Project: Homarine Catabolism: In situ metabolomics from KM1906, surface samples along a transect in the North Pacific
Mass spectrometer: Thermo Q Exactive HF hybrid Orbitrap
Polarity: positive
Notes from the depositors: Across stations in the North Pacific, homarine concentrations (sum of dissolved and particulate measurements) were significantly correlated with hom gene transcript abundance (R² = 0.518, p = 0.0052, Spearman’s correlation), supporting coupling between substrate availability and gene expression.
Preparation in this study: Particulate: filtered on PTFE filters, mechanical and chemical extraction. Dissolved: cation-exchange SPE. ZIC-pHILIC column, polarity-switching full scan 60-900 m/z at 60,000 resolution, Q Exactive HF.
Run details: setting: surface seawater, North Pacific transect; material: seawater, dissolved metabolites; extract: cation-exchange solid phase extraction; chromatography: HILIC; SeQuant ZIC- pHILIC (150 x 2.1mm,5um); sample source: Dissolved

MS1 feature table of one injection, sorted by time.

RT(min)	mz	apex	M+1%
17.55	315.921	2.3e4	-
17.55	139.112	1.6e4	-
17.55	115.051	1.6e4	-
17.56	122.007	5.7e4	-
17.56	220.926	4.7e4	-
17.56	128.082	1.7e4	-
17.58	217.950	1.9e4	-
17.58	158.118	1.6e4	-
17.58	380.900	1.5e4	-
17.60	268.894	6.2e4	-
17.60	375.938	4.2e4	-
17.60	275.928	2.6e4	-
17.60	280.900	1.9e4	-
17.60	170.154	1.5e4	-
17.61	136.950	6.2e4	-
17.61	274.910	3.3e4	-
17.61	374.904	2.7e4	-
17.61	346.983	1.7e4	-
17.61	477.870	1.5e4	-
17.61	210.197	1.5e4	-
17.63	296.918	2.9e4	-
17.63	106.972	2.8e4	-
17.63	212.936	1.7e4	-
17.63	111.040	1.6e4	-
17.63	60.058	1.5e4	-
17.64	300.885	5.0e4	-
17.64	208.935	2.5e4	-
17.66	140.959	4.5e4	-
17.66	308.886	1.6e4	-
17.71	311.945	1.8e4	-
17.72	226.937	1.7e4	-
17.72	73.040	1.5e4	-
17.72	113.060	1.5e4	-
17.77	662.770	1.9e4	-
17.77	544.799	1.9e4	-
17.78	584.792	2.1e4	-
17.78	212.165	1.6e4	-
17.80	302.991	2.4e4	-
17.80	179.064	2.0e4	-
17.80	344.808	1.9e4	-
17.80	174.113	1.7e4	-
17.80	151.097	1.7e4	-
17.80	403.874	1.7e4	-
17.80	178.123	1.6e4	-
17.80	202.144	1.6e4	-
17.80	101.035	1.5e4	-
17.81	341.862	4.6e4	-
17.81	77.039	3.7e4	-
17.81	624.729	3.2e4	-
17.81	212.212	1.9e4	-
17.81	124.097	1.7e4	-
17.83	490.894	2.4e4	-
17.83	101.080	1.7e4	-
17.83	169.086	1.6e4	-
17.83	110.061	1.5e4	-
17.84	357.893	3.0e4	-
17.84	808.633	2.5e4	-
17.84	229.199	1.7e4	-
17.84	230.175	1.5e4	-
17.84	102.034	1.5e4	-
17.86	568.734	7.0e4	-
17.86	300.844	6.5e4	-
17.86	278.862	5.8e4	-
17.86	793.767	4.7e4	-
17.86	788.811	3.8e4	-
17.86	516.864	3.1e4	-
17.86	531.886	2.1e4	-
17.86	286.875	2.1e4	-
17.86	400.900	2.1e4	-
17.86	365.952	1.8e4	-
17.86	439.884	1.6e4	-
17.88	781.696	4.9e4	-
17.88	542.891	4.5e4	-
17.88	547.846	4.5e4	-
17.88	591.810	2.6e4	-
17.88	258.930	2.6e4	-
17.88	303.903	2.3e4	-
17.88	576.806	2.3e4	-
17.88	557.762	2.1e4	-
17.88	521.819	2.0e4	-
17.88	359.872	2.0e4	-
17.88	98.061	2.0e4	-
17.89	502.787	7.8e4	-
17.89	382.889	6.9e4	-
17.89	597.792	5.5e4	-
17.89	319.880	4.3e4	-
17.89	602.747	3.9e4	-
17.89	298.960	3.4e4	-
17.89	366.911	3.3e4	-
17.89	535.782	3.1e4	-
17.89	759.715	2.5e4	-
17.89	830.614	1.7e4	-
17.89	88.022	1.6e4	-
17.89	94.046	1.5e4	-
17.91	798.722	5.9e4	-
17.91	754.759	5.8e4	-
17.91	771.785	5.0e4	-
17.91	581.762	2.6e4	-
17.91	404.871	2.2e4	-
17.91	540.740	2.1e4	-
17.91	574.826	1.9e4	-
17.91	140.107	1.6e4	-
17.91	564.872	1.5e4	-
17.92	803.677	3.8e4	-
17.92	592.837	3.4e4	-
17.92	381.855	2.9e4	-
17.92	603.744	2.9e4	-
17.92	562.720	2.4e4	-
17.92	320.929	1.5e4	-
17.94	569.828	4.9e4	-
17.94	384.830	4.2e4	-
17.94	590.716	3.4e4	-
17.94	352.937	2.8e4	-
17.94	258.938	2.6e4	-
17.94	579.781	2.1e4	-
17.94	227.275	2.0e4	-
17.94	619.774	1.7e4	-
17.94	347.867	1.6e4	-
17.94	136.076	1.6e4	-
17.96	264.893	4.6e4	-
17.96	344.929	3.9e4	-
17.96	77.039	3.8e4	-
17.96	369.861	2.8e4	-
17.96	786.651	2.3e4	-
17.96	425.857	1.9e4	-
17.97	423.915	2.7e4	-
17.99	123.067	3.4e4	-
17.99	495.849	2.9e4	-
17.99	520.356	2.5e4	-
17.99	213.278	2.0e4	-
17.99	447.827	1.9e4	-
17.99	562.810	1.7e4	-
17.99	139.112	1.6e4	-
17.99	115.076	1.6e4	-
18.00	91.042	4.8e4	-
18.00	322.827	3.5e4	-
18.00	480.818	3.0e4	-
18.00	500.805	2.3e4	-
18.00	251.985	1.8e4	-
18.00	337.891	1.7e4	-
18.00	216.160	1.6e4	-
18.02	363.844	3.5e4	-
18.04	662.770	2.2e4	-
18.04	195.122	2.0e4	-
18.04	368.827	2.0e4	-
18.04	640.787	1.8e4	-
18.04	111.081	1.7e4	-
18.05	412.817	1.6e4	-
18.07	502.801	1.7e4	-
18.08	215.164	1.7e4	-
18.10	502.881	2.1e4	-
18.10	104.108	1.5e4	-
18.11	136.950	4.6e4	-
18.11	82.014	2.3e4	-
18.13	438.843	2.1e4	-
18.14	171.102	1.7e4	-
18.19	103.087	6.4e4	-
18.19	97.051	1.7e4	-
18.19	274.937	1.5e4	-
18.19	75.094	1.5e4	-
18.19	213.078	1.5e4	-
18.21	70.041	1.8e4	-
18.21	120.072	1.7e4	-
18.21	125.096	1.6e4	-
18.22	482.837	2.1e4	-
18.24	112.062	7.7e4	-
18.24	93.041	1.7e4	-
18.24	128.144	1.7e4	-
18.25	124.042	2.7e4	-
18.25	227.277	1.7e4	-
18.25	240.939	1.5e4	-
18.27	141.051	6.0e4	-
18.27	136.950	5.1e4	-
18.27	108.081	2.0e4	-
18.27	200.969	1.6e4	-
18.29	141.091	2.1e4	-
18.29	86.097	1.9e4	-
18.29	135.067	1.8e4	-
18.29	210.197	1.8e4	-
18.29	175.054	1.7e4	-
18.30	77.039	4.1e4	-
18.33	165.068	2.0e4	-
18.33	125.082	1.7e4	-
18.35	442.815	2.5e4	-
18.35	124.041	2.4e4	-
18.35	339.904	1.7e4	-
18.36	430.783	2.8e4	-
18.36	484.837	2.0e4	-
18.36	462.855	2.0e4	-
18.36	420.833	1.9e4	-
18.36	416.874	1.7e4	-
18.36	261.121	1.6e4	-
18.36	421.829	1.6e4	-
18.38	335.979	2.1e4	-
18.38	399.847	1.9e4	-
18.38	415.877	1.6e4	-
18.39	387.913	2.5e4	-
18.39	230.175	1.6e4	-
18.39	232.114	1.6e4	-
18.39	464.797	1.5e4	-
18.39	274.937	1.5e4	-
18.41	100.025	1.8e4	-
18.41	380.811	1.6e4	-
18.41	166.050	1.5e4	-
18.41	365.931	1.5e4	-
18.43	141.051	6.0e4	-
18.43	408.801	4.1e4	-
18.46	127.087	1.7e4	-
18.47	175.119	2.8e4	-
18.47	298.903	1.5e4	-
18.47	215.164	1.5e4	-
18.49	440.906	1.7e4	-
18.50	94.046	1.6e4	-
18.50	139.112	1.6e4	-
18.52	77.039	3.4e4	-
18.52	143.107	1.6e4	-
18.52	453.881	1.6e4	-
18.52	421.874	1.5e4	-
18.54	303.904	1.7e4	-
18.55	121.029	1.7e4	-
18.58	294.973	2.0e4	-
18.58	479.863	2.0e4	-
18.58	84.058	1.5e4	-
18.61	140.959	4.5e4	-
18.63	236.898	1.6e4	-
18.63	186.149	1.5e4	-
18.64	104.108	1.8e4	-
18.64	164.971	1.5e4	-
18.68	214.984	2.0e4	-
18.68	242.915	1.7e4	-
18.71	87.067	1.6e4	-
18.72	279.903	1.7e4	-
18.75	143.011	1.6e4	-
18.75	125.082	1.5e4	-
18.78	140.082	2.2e4	-
18.78	198.950	1.8e4	-
18.78	188.948	1.8e4	-
18.78	240.142	1.8e4	-
18.78	299.943	1.7e4	-
18.80	207.018	1.9e4	-
18.82	124.041	3.1e4	-
18.82	112.087	1.9e4	-
18.82	97.051	1.8e4	-
18.82	168.123	1.8e4	-
18.82	128.082	1.6e4	-
18.85	151.097	1.9e4	-
18.85	340.883	1.7e4	-
18.85	213.278	1.6e4	-
18.85	73.040	1.6e4	-
18.86	100.051	1.7e4	-
18.86	261.121	1.5e4	-
18.88	77.039	4.6e4	-
18.88	478.866	3.4e4	-
18.88	229.199	1.9e4	-
18.88	211.062	1.6e4	-
18.88	119.062	1.5e4	-
18.88	170.154	1.5e4	-
18.91	390.965	1.7e4	-
18.96	354.994	1.7e4	-
18.96	185.117	1.5e4	-
18.97	182.027	1.7e4	-
18.97	93.045	1.5e4	-
18.99	178.123	1.5e4	-
19.00	218.985	1.9e4	-
19.02	193.002	2.3e4	-
19.02	340.883	1.7e4	-
19.02	105.070	1.6e4	-
19.02	211.170	1.6e4	-
19.03	398.913	1.6e4	-
19.03	252.145	1.5e4	-
19.05	143.011	1.7e4	-
19.08	230.140	2.1e4	-
19.08	416.374	1.8e4	-
19.08	392.961	1.8e4	-
19.08	214.906	1.7e4	-
19.08	447.348	1.6e4	-
19.10	312.041	1.8e4	-
19.10	232.114	1.8e4	-
19.10	222.950	1.7e4	-
19.10	380.859	1.6e4	-
19.11	174.113	1.8e4	-
19.13	411.057	1.6e4	-
19.17	469.939	2.0e4	-
19.17	322.867	1.5e4	-
19.21	127.087	1.6e4	-
19.21	240.143	1.5e4	-
19.22	279.903	1.7e4	-
19.22	109.077	1.6e4	-
19.24	244.933	3.1e4	-
19.24	176.962	1.6e4	-
19.24	202.144	1.5e4	-
19.25	457.880	2.3e4	-
19.25	94.046	1.6e4	-
19.25	88.022	1.6e4	-
19.25	233.122	1.6e4	-
19.27	131.163	1.5e4	-
19.27	456.884	1.5e4	-
19.28	178.123	1.6e4	-
19.30	299.943	1.8e4	-
19.30	242.915	1.8e4	-
19.30	100.025	1.7e4	-
19.31	340.883	1.8e4	-
19.31	280.163	1.6e4	-
19.31	384.404	1.5e4	-
19.33	67.042	1.8e4	-
19.34	98.061	1.9e4	-
19.34	340.268	1.7e4	-
19.34	170.118	1.5e4	-
19.34	390.965	1.5e4	-
19.36	183.102	1.6e4	-
19.36	374.857	1.6e4	-
19.36	399.028	1.5e4	-
19.36	380.859	1.5e4	-
19.38	318.900	1.8e4	-
19.38	265.178	1.5e4	-
19.39	204.913	1.7e4	-
19.42	141.051	7.7e4	-
19.42	124.041	2.7e4	-
19.44	398.913	1.7e4	-
19.44	274.994	1.6e4	-
19.44	226.904	1.6e4	-
19.45	338.870	1.6e4	-
19.45	124.039	1.6e4	-
19.45	354.994	1.5e4	-
19.47	130.958	1.9e4	-
19.49	143.011	1.5e4	-
19.50	230.175	1.7e4	-
19.53	506.853	1.6e4	-
19.55	67.042	1.8e4	-
19.55	110.061	1.6e4	-
19.56	258.917	1.8e4	-
19.56	212.165	1.5e4	-
19.58	197.154	1.6e4	-
19.59	395.920	2.6e4	-
19.59	200.968	2.1e4	-
19.61	313.984	1.9e4	-
19.61	239.128	1.8e4	-
19.64	96.056	7.6e4	-
19.64	111.067	7.2e4	-
19.64	120.056	5.4e4	-
19.64	123.056	3.7e4	-
19.64	86.097	2.7e4	-
19.64	106.066	2.6e4	-
19.64	73.040	2.4e4	-
19.64	135.067	2.2e4	-
19.64	75.094	1.9e4	-
19.64	125.082	1.8e4	-
19.64	84.045	1.8e4	-
19.66	97.040	6.2e4	-
19.66	77.039	6.2e4	-
19.66	85.052	5.4e4	-
19.66	97.051	2.7e4	-
19.66	144.081	2.5e4	-
19.66	100.051	2.1e4	-
19.66	179.064	1.9e4	-
19.66	108.045	1.9e4	-
19.66	107.061	1.9e4	-
19.66	113.046	1.6e4	-
19.66	237.076	1.5e4	-
19.66	179.011	1.5e4	-
19.67	69.046	4.0e4	-
19.67	109.077	2.2e4	-
19.67	416.374	1.7e4	-
19.67	323.911	1.6e4	-
19.69	84.056	4.3e4	-
19.69	318.901	1.7e4	-
19.69	216.160	1.6e4	-
19.69	105.070	1.5e4	-
19.70	300.977	1.7e4	-
19.70	309.041	1.6e4	-
19.70	173.081	1.5e4	-
19.72	141.051	5.7e4	-
19.72	84.058	2.4e4	-
19.72	227.283	2.0e4	-
19.72	163.033	1.9e4	-
19.72	335.979	1.9e4	-
19.72	143.107	1.9e4	-
19.72	316.189	1.6e4	-
19.72	109.065	1.5e4	-
19.73	358.919	1.7e4	-
19.73	261.121	1.7e4	-
19.73	180.940	1.7e4	-
19.73	462.147	1.6e4	-
19.75	273.961	2.4e4	-
19.75	265.177	1.5e4	-
19.76	274.274	2.0e4	-
19.78	122.060	1.5e4	-
19.78	73.077	1.5e4	-
19.80	71.050	1.8e4	-
19.80	287.179	1.8e4	-
19.81	232.114	2.1e4	-
19.81	233.123	2.0e4	-
19.81	104.108	1.8e4	-
19.81	212.212	1.6e4	-
19.81	127.087	1.5e4	-
19.83	128.093	1.7e4	-
19.83	111.117	1.5e4	-
19.84	142.004	3.8e4	-
19.84	159.149	1.8e4	-
19.84	209.154	1.5e4	-
